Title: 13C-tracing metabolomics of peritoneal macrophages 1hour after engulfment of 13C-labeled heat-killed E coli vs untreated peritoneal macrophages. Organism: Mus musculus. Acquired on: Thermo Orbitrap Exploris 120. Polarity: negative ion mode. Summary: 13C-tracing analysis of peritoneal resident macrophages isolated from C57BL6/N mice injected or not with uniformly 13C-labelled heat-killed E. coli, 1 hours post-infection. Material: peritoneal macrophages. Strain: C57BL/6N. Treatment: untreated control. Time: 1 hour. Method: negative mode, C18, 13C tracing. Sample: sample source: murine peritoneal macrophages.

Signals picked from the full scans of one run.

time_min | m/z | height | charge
1.72 | 215.092 | 1.3e6 | 1
1.74 | 171.103 | 5.8e6 | 1
1.74 | 207.012 | 1.5e6 | -
1.74 | 168.989 | 3.7e6 | -
1.74 | 212.979 | 1.7e6 | -
1.74 | 333.092 | 1.0e6 | -
1.75 | 221.082 | 3.5e6 | 1
1.75 | 215.129 | 1.1e6 | 1
1.75 | 173.118 | 1.3e6 | 1
1.76 | 273.134 | 1.3e6 | -
1.76 | 201.077 | 1.1e6 | -
1.77 | 236.096 | 1.8e6 | -
1.77 | 287.114 | 1.3e6 | 1
1.77 | 241.072 | 2.9e6 | 2
1.78 | 185.118 | 2.6e6 | 1
1.78 | 345.155 | 1.9e6 | 1
1.78 | 248.080 | 1.9e7 | 2
1.78 | 447.187 | 2.6e6 | 1
1.78 | 497.168 | 2.5e6 | 1
1.78 | 187.134 | 2.4e6 | 1
1.78 | 281.143 | 2.1e6 | 1
1.78 | 249.078 | 1.6e6 | 2
1.78 | 289.129 | 1.3e6 | 1
1.78 | 149.061 | 1.1e6 | -
1.78 | 333.156 | 9.9e5 | 1
1.78 | 389.182 | 1.1e6 | 1
1.79 | 331.140 | 4.1e6 | 1
1.79 | 145.963 | 2.8e6 | -
1.79 | 255.088 | 1.9e6 | 2
1.79 | 319.140 | 1.2e6 | 1
1.79 | 251.096 | 1.2e6 | 1
1.79 | 303.145 | 1.1e6 | 1
1.79 | 78.919 | 1.1e6 | -
1.79 | 375.166 | 1.1e6 | 1
1.79 | 116.929 | 7.1e6 | -
1.79 | 329.161 | 3.4e6 | 1
1.79 | 185.082 | 2.9e6 | 1
1.79 | 317.124 | 2.7e6 | 1
1.79 | 279.127 | 2.6e6 | 1
1.79 | 299.045 | 2.0e6 | -
1.79 | 87.009 | 1.8e6 | -
1.79 | 243.124 | 1.3e6 | 1
1.80 | 257.103 | 3.7e6 | 1
1.80 | 271.119 | 2.8e6 | 1
1.80 | 227.129 | 1.5e6 | 1
1.80 | 241.108 | 2.3e6 | 1
1.80 | 363.166 | 1.1e6 | 1
1.81 | 221.121 | 6.2e6 | -
1.81 | 317.161 | 4.1e6 | 1
1.81 | 387.202 | 2.0e6 | 1
1.81 | 257.139 | 1.5e6 | 1
1.82 | 239.078 | 2.6e7 | 1
1.82 | 299.099 | 9.5e6 | 1
1.82 | 240.077 | 2.7e6 | 1
1.82 | 259.155 | 2.7e6 | 1
1.82 | 141.017 | 2.6e6 | -
1.82 | 275.054 | 2.0e6 | -
1.82 | 343.140 | 1.4e6 | 1
1.82 | 243.160 | 1.2e6 | 1
1.82 | 285.083 | 5.8e6 | 1
1.82 | 127.001 | 1.0e6 | -
1.82 | 305.161 | 9.9e5 | 1
1.83 | 375.202 | 1.2e6 | 1
1.83 | 215.092 | 4.5e6 | 1
1.84 | 533.224 | 5.8e6 | 1
1.84 | 317.197 | 1.8e6 | 1
1.84 | 431.229 | 1.3e6 | 1
1.85 | 116.929 | 7.4e6 | -
1.85 | 313.129 | 1.3e6 | 1
1.85 | 221.121 | 9.7e6 | -
1.85 | 253.108 | 9.9e5 | 1
1.86 | 359.171 | 1.5e6 | 1
1.86 | 373.187 | 1.4e6 | -
1.86 | 387.166 | 1.0e6 | 1
1.87 | 301.129 | 1.8e6 | 1
1.87 | 315.145 | 2.0e6 | 1
1.88 | 242.176 | 1.2e7 | 1
1.88 | 283.137 | 1.9e6 | 1
1.88 | 187.134 | 1.3e6 | 1
1.88 | 373.150 | 9.8e5 | 1
1.88 | 619.261 | 3.9e6 | 1
1.88 | 315.181 | 2.2e6 | 1
1.88 | 347.171 | 1.0e6 | 1
1.88 | 301.166 | 1.0e6 | 1
1.88 | 361.187 | 1.0e6 | 1
1.89 | 277.184 | 2.1e6 | 1
1.89 | 201.150 | 1.2e6 | -
1.89 | 309.153 | 1.8e6 | 1
1.89 | 403.197 | 9.7e5 | -
1.90 | 221.121 | 1.4e7 | 1
1.90 | 265.148 | 6.3e7 | 1
1.90 | 207.106 | 1.5e6 | -
1.90 | 365.073 | 1.4e6 | -
1.90 | 237.098 | 1.1e6 | -
1.90 | 216.854 | 1.0e6 | -
1.91 | 297.153 | 1.5e8 | 1
1.91 | 397.078 | 3.2e6 | 1
1.91 | 595.313 | 1.4e6 | 1
1.91 | 291.200 | 1.4e6 | -
1.91 | 241.145 | 1.1e6 | 1
1.92 | 145.963 | 3.1e6 | -
1.92 | 80.917 | 1.2e6 | -
1.92 | 253.145 | 1.0e6 | 1
1.92 | 134.895 | 4.5e6 | -
1.92 | 243.160 | 2.1e6 | 1
1.92 | 705.298 | 1.9e6 | 1
1.92 | 609.329 | 9.7e5 | 1
1.92 | 323.169 | 1.7e6 | 1
1.92 | 331.176 | 1.4e6 | -
1.92 | 207.106 | 1.2e6 | -
1.92 | 379.156 | 9.9e5 | 1
1.92 | 199.134 | 9.8e5 | -
1.93 | 311.169 | 3.4e8 | 1
1.93 | 411.094 | 8.1e6 | 1
1.93 | 623.345 | 8.0e6 | 1
1.93 | 202.079 | 4.0e6 | -
1.93 | 279.164 | 2.3e6 | 1
1.93 | 645.327 | 1.8e6 | 1
1.93 | 393.172 | 1.4e6 | 1
1.93 | 77.792 | 1.1e6 | -
1.93 | 183.012 | 1.1e6 | -
1.93 | 309.174 | 5.7e6 | 1
1.94 | 601.323 | 1.1e6 | 1
1.94 | 415.197 | 1.1e6 | 1
1.95 | 353.200 | 3.8e6 | 1
1.95 | 637.360 | 2.5e6 | 1
1.95 | 215.165 | 4.3e6 | 1
1.95 | 791.334 | 1.6e6 | 1
1.95 | 421.227 | 1.1e6 | 1
1.95 | 337.184 | 1.1e6 | -
1.96 | 325.184 | 2.9e8 | 1
1.96 | 213.150 | 2.1e7 | 1
1.96 | 425.110 | 6.0e6 | 1
1.96 | 651.376 | 5.7e6 | 1
1.96 | 293.179 | 5.1e6 | 1
1.96 | 145.963 | 2.9e6 | -
1.96 | 397.227 | 1.8e6 | 1
1.96 | 299.187 | 1.4e6 | 1
1.96 | 673.358 | 1.1e6 | 1
1.96 | 199.134 | 1.2e6 | -
1.96 | 441.253 | 1.1e6 | -
1.96 | 407.187 | 1.1e6 | -
1.96 | 141.017 | 1.8e6 | -
1.97 | 221.121 | 8.5e6 | -
1.97 | 665.392 | 1.2e6 | 1
1.98 | 679.407 | 1.3e6 | 1
1.98 | 339.200 | 1.2e8 | 1
1.98 | 337.206 | 2.0e6 | 1
1.98 | 439.125 | 1.8e6 | 1
1.99 | 293.176 | 3.9e6 | 1
1.99 | 524.299 | 1.1e6 | 1
1.99 | 473.283 | 1.8e6 | 1
1.99 | 343.213 | 1.4e6 | 1
2.00 | 417.211 | 1.4e6 | 1
2.00 | 381.232 | 1.3e6 | 1
2.01 | 227.165 | 4.4e6 | 1
2.01 | 401.302 | 3.2e6 | 1
2.01 | 145.963 | 3.0e6 | -
2.01 | 353.216 | 1.2e6 | 1
2.01 | 425.258 | 9.7e5 | 1
2.01 | 366.221 | 1.2e6 | -
2.01 | 229.181 | 2.1e6 | 1
2.02 | 277.145 | 2.0e6 | 1
2.03 | 666.060 | 2.3e6 | 1
2.04 | 143.108 | 2.7e6 | 1
2.04 | 239.060 | 1.1e7 | 1
2.04 | 223.028 | 3.9e6 | 1
2.05 | 293.176 | 2.0e6 | 1
2.05 | 240.059 | 1.7e6 | 1
2.05 | 366.222 | 1.8e6 | -
2.05 | 283.192 | 1.7e6 | 1
2.07 | 285.207 | 4.8e6 | 1
2.07 | 365.164 | 4.7e6 | 1
2.07 | 446.171 | 1.7e6 | 1
2.08 | 761.581 | 2.2e6 | 1
2.08 | 243.197 | 4.8e6 | 1
2.08 | 239.129 | 2.7e6 | 1
2.08 | 341.233 | 1.2e6 | 1
2.09 | 157.123 | 4.4e6 | -
2.09 | 145.963 | 3.0e6 | -
2.10 | 78.919 | 1.1e6 | -
2.11 | 459.203 | 4.4e6 | 1
2.11 | 134.895 | 3.5e6 | -
2.11 | 299.223 | 1.6e6 | 1
2.11 | 473.218 | 2.4e7 | 1
2.11 | 371.244 | 1.0e6 | 1
2.12 | 465.305 | 2.0e6 | 1
2.12 | 241.181 | 1.4e6 | 1
2.12 | 157.123 | 2.4e7 | 1
2.12 | 211.134 | 1.1e7 | 1
2.12 | 487.419 | 5.6e6 | 1
2.12 | 463.328 | 1.7e6 | 1
2.13 | 255.197 | 1.6e7 | 1
2.13 | 585.492 | 1.6e6 | 1
2.14 | 134.895 | 3.7e6 | -
2.14 | 112.986 | 1.5e6 | -
2.15 | 366.222 | 3.3e6 | -
2.15 | 257.212 | 1.9e6 | 1
2.16 | 352.206 | 1.4e6 | -
2.16 | 377.290 | 1.4e6 | -
2.17 | 428.874 | 2.9e6 | 1
2.17 | 426.877 | 1.4e6 | -
2.17 | 225.150 | 1.1e6 | 1
2.17 | 488.895 | 1.0e6 | -
2.17 | 269.212 | 3.2e6 | 1
2.18 | 315.254 | 9.7e6 | 1
2.18 | 405.304 | 9.6e5 | -
2.18 | 257.176 | 4.0e7 | 1
2.18 | 313.079 | 8.5e6 | -
2.18 | 587.471 | 6.9e6 | 1
2.18 | 112.986 | 1.6e6 | -
2.18 | 315.076 | 1.3e6 | -
2.18 | 297.047 | 1.1e6 | -
2.19 | 366.222 | 3.7e6 | -
2.19 | 563.381 | 2.0e6 | 1
2.19 | 314.078 | 1.5e6 | -
2.19 | 91.022 | 1.5e6 | -
2.19 | 171.139 | 7.8e6 | -
2.19 | 134.895 | 4.3e6 | -
2.19 | 865.503 | 1.7e6 | 1
2.19 | 351.203 | 1.1e7 | -
2.19 | 519.391 | 3.5e6 | -
2.19 | 411.170 | 1.5e6 | 1
2.20 | 375.294 | 3.8e7 | 1
2.20 | 365.218 | 2.9e7 | -
2.20 | 305.197 | 2.3e7 | 1
2.20 | 112.986 | 1.8e6 | -
2.20 | 449.295 | 1.6e6 | -
2.20 | 473.385 | 1.5e6 | -
2.20 | 325.239 | 1.0e6 | 1
2.21 | 171.139 | 3.3e7 | 1
2.21 | 501.435 | 8.7e6 | 1
2.21 | 477.344 | 2.7e6 | 1
2.21 | 403.289 | 2.6e6 | -
2.21 | 243.197 | 2.1e6 | 1
2.21 | 307.194 | 1.6e6 | -
2.21 | 841.502 | 1.6e6 | 1
2.21 | 306.197 | 1.5e6 | -
2.22 | 116.929 | 1.3e7 | -
2.22 | 145.963 | 2.7e6 | -
2.23 | 366.222 | 4.0e6 | -
2.23 | 367.215 | 2.0e6 | -
2.23 | 117.929 | 1.9e6 | -
2.23 | 141.017 | 1.2e6 | -
2.23 | 383.280 | 9.6e5 | 1
2.23 | 271.228 | 7.3e6 | 1
2.23 | 818.592 | 1.4e6 | -
2.23 | 389.309 | 2.1e8 | 1
2.23 | 327.254 | 8.2e6 | 1
2.23 | 817.503 | 4.3e6 | 1
2.23 | 425.185 | 3.8e6 | 1
2.23 | 453.271 | 2.2e6 | -
2.24 | 533.406 | 1.1e7 | 1
2.24 | 520.394 | 1.2e6 | -
2.24 | 313.239 | 1.1e6 | 1
2.24 | 867.518 | 1.6e6 | 1
2.25 | 117.929 | 3.3e6 | -
2.25 | 269.212 | 4.0e6 | 1
2.26 | 392.309 | 1.5e6 | -
2.26 | 78.919 | 1.2e6 | -
2.26 | 134.895 | 4.4e6 | -
2.26 | 389.326 | 1.4e6 | 1
2.27 | 116.929 | 3.9e7 | -
2.27 | 467.287 | 9.9e6 | -
2.27 | 788.545 | 4.0e6 | 1
2.27 | 793.503 | 3.6e6 | 1
2.27 | 185.155 | 2.4e6 | -
2.27 | 407.266 | 2.3e6 | 1
2.27 | 843.518 | 1.9e6 | 1
2.27 | 760.513 | 1.6e6 | 1
2.27 | 786.529 | 1.5e6 | -
2.27 | 743.523 | 1.3e6 | -
2.27 | 836.545 | 1.1e6 | -
2.27 | 835.533 | 1.1e6 | -
2.27 | 329.288 | 1.1e6 | -
2.27 | 391.306 | 6.5e6 | -
2.27 | 283.264 | 2.0e6 | -
2.27 | 748.530 | 1.5e6 | -
2.27 | 742.540 | 1.0e6 | -
2.28 | 361.278 | 2.5e6 | -
2.28 | 134.895 | 4.4e6 | -
2.28 | 366.222 | 2.9e6 | -
2.28 | 341.270 | 1.7e6 | 1
2.29 | 869.534 | 3.0e6 | 1
2.29 | 470.261 | 2.8e6 | -
2.29 | 118.927 | 1.4e6 | -
2.30 | 185.155 | 4.8e6 | 1
2.30 | 515.450 | 1.6e6 | 1
2.30 | 297.244 | 7.8e6 | 1
2.30 | 145.963 | 3.1e6 | -
2.30 | 114.934 | 2.8e6 | -
2.31 | 117.929 | 5.6e6 | -
2.31 | 468.290 | 2.5e6 | -
2.31 | 769.503 | 2.5e6 | 1
2.31 | 746.513 | 2.4e6 | -
2.31 | 834.528 | 1.7e6 | -
2.31 | 750.545 | 1.5e6 | -
2.31 | 80.917 | 1.2e6 | -
2.31 | 158.939 | 2.0e6 | -
2.32 | 199.170 | 5.6e6 | 1
2.32 | 145.963 | 2.8e6 | -
2.32 | 529.466 | 2.1e6 | 1
2.32 | 165.041 | 4.6e6 | -
2.32 | 845.534 | 1.5e6 | 1
2.33 | 819.518 | 1.5e7 | 1
2.33 | 114.934 | 2.6e6 | -
2.34 | 116.929 | 5.1e7 | -
2.35 | 114.934 | 2.7e6 | -
2.35 | 126.965 | 1.1e6 | -
2.36 | 158.939 | 2.1e6 | -
2.36 | 311.259 | 1.0e6 | -
2.37 | 366.222 | 2.1e6 | -
2.37 | 341.174 | 5.2e6 | 1
2.37 | 114.934 | 3.0e6 | -
2.37 | 205.160 | 2.4e6 | -
2.38 | 857.519 | 1.1e7 | 1
2.38 | 795.518 | 9.9e6 | 1
2.38 | 116.929 | 6.2e7 | -
2.38 | 158.939 | 2.5e6 | -
2.39 | 883.534 | 9.0e6 | 1
2.39 | 543.482 | 1.3e6 | 1
2.39 | 213.186 | 4.3e6 | 1
2.40 | 114.934 | 3.1e6 | -
2.40 | 118.927 | 1.8e6 | -
2.40 | 199.170 | 1.5e7 | 1
2.40 | 821.534 | 3.9e6 | 1
2.40 | 299.259 | 2.6e6 | 1
2.40 | 505.375 | 1.7e6 | 1
2.41 | 529.466 | 7.7e6 | 1
2.41 | 145.963 | 3.1e6 | -
2.41 | 745.503 | 1.1e6 | -
2.42 | 443.242 | 3.5e6 | -
2.42 | 297.244 | 3.0e6 | 1
2.42 | 114.934 | 3.1e6 | -
2.42 | 158.939 | 2.7e6 | -
2.42 | 593.373 | 1.1e6 | -
2.43 | 117.929 | 7.0e6 | -
2.43 | 118.927 | 1.8e6 | -
2.44 | 821.534 | 3.4e6 | 1
2.44 | 445.239 | 1.3e6 | -
2.45 | 771.518 | 8.0e6 | 1
2.45 | 369.301 | 3.3e6 | 1
2.45 | 271.228 | 2.9e6 | 1
2.45 | 269.212 | 1.2e6 | -
2.45 | 159.066 | 1.1e6 | -
2.46 | 114.934 | 3.3e6 | -
2.46 | 225.186 | 1.0e6 | 1
2.46 | 134.895 | 4.3e6 | -
2.47 | 833.519 | 2.2e6 | -
2.48 | 116.929 | 6.1e7 | -
2.48 | 859.534 | 4.8e6 | 1
2.49 | 797.534 | 1.7e6 | 1
2.52 | 114.934 | 3.1e6 | -
2.52 | 213.186 | 3.1e6 | 1
2.52 | 543.482 | 1.4e6 | 1
2.53 | 339.290 | 2.8e6 | 1
2.53 | 118.927 | 1.8e6 | -
2.55 | 823.550 | 3.1e6 | 1
2.55 | 114.934 | 2.8e6 | -
2.57 | 116.929 | 5.9e7 | -
2.58 | 327.233 | 3.4e6 | 1
2.58 | 171.103 | 1.3e6 | 1
2.58 | 869.555 | 2.7e6 | 1
2.58 | 80.917 | 1.2e6 | -
2.58 | 843.539 | 1.0e6 | 1
2.59 | 145.963 | 3.0e6 | -
2.59 | 114.934 | 3.0e6 | -
2.59 | 159.066 | 1.0e6 | -
2.61 | 236.096 | 4.0e6 | -
2.61 | 241.217 | 3.5e6 | 1
2.61 | 571.513 | 1.4e6 | 1
2.62 | 116.929 | 5.7e7 | -
2.63 | 145.963 | 3.3e6 | -
2.64 | 114.934 | 2.8e6 | -
2.65 | 227.201 | 5.7e6 | -
2.65 | 134.895 | 3.8e6 | -
2.66 | 116.929 | 5.9e7 | -
2.66 | 227.202 | 2.8e7 | 1
2.66 | 557.497 | 1.0e7 | 1
2.66 | 701.594 | 1.7e6 | 1
2.67 | 303.233 | 3.3e6 | 1
2.67 | 747.518 | 1.2e6 | -
2.67 | 145.963 | 3.3e6 | -
2.68 | 773.534 | 8.2e6 | 1
2.68 | 134.895 | 3.4e6 | -
2.68 | 78.919 | 1.2e6 | -
2.68 | 712.493 | 9.9e5 | 1
2.69 | 329.249 | 1.4e6 | 1
2.70 | 311.169 | 1.6e7 | 1
2.70 | 339.200 | 8.5e6 | -
2.70 | 297.153 | 5.3e6 | -
2.70 | 236.096 | 4.6e6 | -
2.70 | 265.148 | 4.4e6 | -
2.70 | 326.188 | 2.8e6 | -
2.70 | 78.919 | 1.2e6 | -
2.70 | 98.507 | 1.0e6 | -
2.70 | 885.549 | 5.3e7 | 1
2.70 | 98.395 | 2.6e6 | -
2.71 | 116.929 | 6.2e7 | -
2.71 | 114.934 | 3.4e6 | -
